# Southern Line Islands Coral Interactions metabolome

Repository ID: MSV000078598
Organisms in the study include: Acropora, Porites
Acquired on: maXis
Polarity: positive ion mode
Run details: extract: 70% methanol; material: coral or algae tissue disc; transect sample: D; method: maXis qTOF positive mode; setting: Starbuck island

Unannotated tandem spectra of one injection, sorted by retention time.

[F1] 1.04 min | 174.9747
peak_mz, I(rel)
106.9968, 24
115.9695, 32
116.9726, 22
120.9526, 67
138.9531, 39
138.9801, 33
140.9534, 35
140.9864, 23
154.9897, 22
156.9652, 62
157.9625, 24
158.9622, 27
168.9619, 26
174.9725, 100

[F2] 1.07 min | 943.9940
peak_mz, I(rel)
282.1106, 23
297.2074, 23
414.2668, 16
668.7046, 14
708.9659, 16
733.6671, 18
763.7062, 13
782.7562, 15
789.6429, 21
801.6800, 17
814.5692, 13
829.5606, 8
911.9099, 15
943.9991, 100

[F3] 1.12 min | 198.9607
peak_mz, I(rel)
109.9556, 39
115.8879, 39
116.9310, 39
120.9800, 44
134.9478, 42
138.9543, 41
140.9531, 69
149.1166, 39
150.9646, 42
156.9669, 59
158.9760, 37
163.9338, 38
174.9696, 100
176.9817, 73

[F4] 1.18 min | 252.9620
peak_mz, I(rel)
110.0013, 27
134.9429, 24
140.9127, 24
143.0710, 31
175.0827, 26
198.9299, 53
199.9349, 29
200.9238, 26
203.9301, 32
216.9266, 24
234.9062, 26
234.9522, 100
235.9578, 30
237.9237, 29

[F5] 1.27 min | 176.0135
peak_mz, I(rel)
100.9559, 53
101.0980, 63
103.0507, 60
118.9622, 54
120.9557, 48
128.9574, 53
134.9403, 55
138.9548, 79
139.9503, 95
140.9585, 58
150.9570, 55
156.9625, 100
157.9619, 53
158.9726, 84

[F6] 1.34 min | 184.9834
peak_mz, I(rel)
97.9569, 42
98.9601, 41
100.9531, 33
106.9623, 100
111.9662, 48
116.9348, 40
116.9726, 71
120.9505, 37
122.9803, 42
126.9684, 53
133.9778, 43
134.9420, 42
142.9861, 82
156.9722, 44

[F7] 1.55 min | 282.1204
peak_mz, I(rel)
100.9902, 32
105.0689, 38
131.0709, 33
133.0792, 36
140.1438, 38
152.0560, 100
165.8995, 40
172.9276, 32
210.1250, 32
214.9125, 43
225.8920, 41
242.9363, 39
269.9133, 41
270.8559, 32

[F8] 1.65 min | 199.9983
peak_mz, I(rel)
97.9903, 29
112.9473, 31
116.9317, 29
120.9532, 48
138.9511, 56
139.9504, 33
148.9487, 23
150.8299, 29
156.9616, 100
158.9603, 37
174.9723, 59
175.9767, 30
176.9738, 29
197.9406, 27

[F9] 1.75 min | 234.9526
peak_mz, I(rel)
47.9596, 41
125.9402, 43
136.9179, 56
147.9836, 40
162.9541, 38
168.9615, 30
176.9763, 33
193.9510, 41
200.9425, 36
210.9507, 41
216.9449, 57
219.8570, 32
221.9218, 34
234.9539, 100

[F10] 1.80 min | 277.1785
peak_mz, I(rel)
116.9313, 42
134.9418, 100
136.9456, 42
162.9462, 39
177.9120, 48
191.9408, 40
193.1035, 41
198.9277, 46
200.9489, 49
212.9294, 52
216.9314, 44
219.9393, 42
242.9325, 40
245.9042, 41

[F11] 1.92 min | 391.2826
peak_mz, I(rel)
149.0208, 100
164.9214, 57
171.0479, 52
209.9313, 42
235.1414, 47
254.9343, 29
257.9431, 36
282.8734, 37
288.8669, 38
290.8085, 43
307.2382, 34
336.8955, 36
341.2643, 39
354.8356, 39

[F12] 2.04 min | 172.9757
peak_mz, I(rel)
98.0908, 24
116.9305, 34
116.9744, 19
120.9518, 23
124.9726, 21
132.9987, 18
134.9407, 25
138.9526, 100
145.9566, 29
148.9511, 27
151.9025, 26
152.9592, 18
156.9639, 69
157.9570, 24

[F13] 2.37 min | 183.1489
peak_mz, I(rel)
88.9337, 37
97.9567, 53
106.9623, 52
110.9490, 54
115.9648, 38
120.9540, 57
126.9670, 100
133.9782, 54
134.9799, 45
138.9667, 50
148.9656, 58
152.9074, 42
156.9704, 53
166.9647, 43

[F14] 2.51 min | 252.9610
peak_mz, I(rel)
129.0370, 27
138.9633, 31
152.9521, 22
160.9051, 26
165.8968, 20
177.9149, 19
180.9195, 19
181.9302, 30
198.9314, 49
210.9334, 22
216.9375, 98
217.9399, 21
234.9496, 100
252.9590, 26

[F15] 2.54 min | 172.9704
peak_mz, I(rel)
116.9347, 77
116.9648, 38
117.9428, 38
124.9768, 38
126.9717, 34
132.9962, 42
134.9433, 91
138.9278, 35
138.9528, 53
146.9898, 33
150.0143, 29
154.0168, 28
154.9445, 32
156.9618, 100

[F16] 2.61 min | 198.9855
peak_mz, I(rel)
86.0924, 36
105.9457, 28
116.9269, 34
116.9797, 37
120.9503, 34
122.9473, 32
123.9465, 34
129.9563, 28
138.9494, 31
140.9589, 41
156.9665, 40
174.9713, 100
176.8966, 32
176.9765, 37

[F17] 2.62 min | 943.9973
peak_mz, I(rel)
166.8516, 5
473.9196, 4
790.4370, 12
807.5909, 26
930.5795, 4
940.8965, 23
943.9901, 100

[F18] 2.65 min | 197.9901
peak_mz, I(rel)
110.0128, 66
131.9540, 49
134.9430, 45
136.9201, 41
138.9544, 83
141.9730, 51
145.9542, 61
156.9664, 63
157.9647, 48
174.9709, 100
175.9767, 52
176.9762, 51
178.9144, 51
182.0831, 44

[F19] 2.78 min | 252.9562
peak_mz, I(rel)
104.9586, 34
124.9948, 34
150.9154, 42
154.9446, 34
156.9704, 34
175.1159, 37
176.9046, 37
179.9194, 65
198.9319, 100
216.9421, 56
234.9462, 82
234.9947, 37
235.9615, 32
236.9485, 32

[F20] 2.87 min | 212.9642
peak_mz, I(rel)
109.0267, 43
115.9671, 54
124.9735, 49
126.0743, 48
127.9405, 41
133.9778, 100
142.9835, 50
146.1082, 45
152.9593, 43
168.9744, 66
169.1038, 41
169.1271, 45
174.9703, 46
198.0472, 45

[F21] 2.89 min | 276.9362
peak_mz, I(rel)
105.0321, 47
109.0620, 46
161.0210, 58
173.9339, 45
180.9480, 51
188.7776, 58
191.9383, 61
200.9427, 49
212.9188, 53
216.9379, 52
222.9934, 100
240.9237, 61
245.9102, 53
262.9122, 52

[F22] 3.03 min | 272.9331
peak_mz, I(rel)
152.9530, 53
190.9278, 39
191.9440, 36
196.1137, 38
198.9334, 82
200.9485, 48
205.9507, 53
207.9436, 53
209.1019, 40
216.9421, 100
228.9445, 66
234.9524, 52
237.9027, 22
270.7281, 14

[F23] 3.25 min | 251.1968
peak_mz, I(rel)
116.9269, 49
143.0827, 46
162.9410, 60
173.9309, 60
184.9328, 48
192.9402, 43
195.9125, 38
198.9288, 88
198.9609, 46
212.9325, 47
216.9314, 100
217.9277, 40
234.9494, 96
246.8726, 38

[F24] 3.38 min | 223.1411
peak_mz, I(rel)
97.9666, 48
99.9665, 46
109.1014, 48
120.9506, 80
122.9537, 51
126.9697, 54
134.9444, 51
148.9487, 49
156.9749, 100
162.9352, 55
174.9823, 48
175.9398, 45
184.9682, 48
214.9587, 45

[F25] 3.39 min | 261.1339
peak_mz, I(rel)
139.0055, 36
153.0527, 30
160.9024, 30
176.0559, 30
198.9307, 42
216.9405, 100
218.9370, 30
226.9263, 56
231.9354, 50
234.9524, 39
235.9447, 36
244.9241, 32
248.9350, 44
252.9708, 36

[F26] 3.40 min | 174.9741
peak_mz, I(rel)
90.9117, 36
120.9446, 37
122.9482, 31
137.9631, 33
138.9480, 100
140.9647, 37
142.9683, 34
153.0009, 41
156.9590, 36
157.9645, 45
158.9614, 37
162.9056, 33
170.9463, 41
173.1078, 54

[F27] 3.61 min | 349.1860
peak_mz, I(rel)
109.0971, 81
164.0710, 89
193.1144, 94
203.9189, 100
218.9043, 85
236.8992, 75
237.1168, 74
251.8511, 92
251.9648, 72
270.8976, 94
325.1767, 83
326.8622, 75
344.8249, 85
346.8829, 91

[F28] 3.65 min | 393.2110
peak_mz, I(rel)
168.9069, 69
194.9027, 72
198.9807, 62
205.1285, 56
214.0724, 74
247.9717, 92
262.1153, 70
273.8542, 72
288.8531, 43
311.0699, 43
311.3719, 100
320.8878, 69
343.1971, 43
391.6624, 67

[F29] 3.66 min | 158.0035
peak_mz, I(rel)
97.9570, 100
98.9620, 46
106.9643, 50
115.9660, 51
116.9775, 37
121.9933, 46
124.9740, 65
132.0774, 40
134.0268, 49
134.9892, 54
135.9366, 41
138.9523, 40
142.9876, 80
149.0093, 43

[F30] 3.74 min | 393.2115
peak_mz, I(rel)
93.1243, 10
119.0824, 12
120.0836, 12
149.0253, 34
206.9164, 18
247.9147, 14
297.9035, 17
346.8676, 11
356.8507, 12
358.0169, 17
369.2936, 14
373.2553, 15
391.2047, 10
393.2081, 100
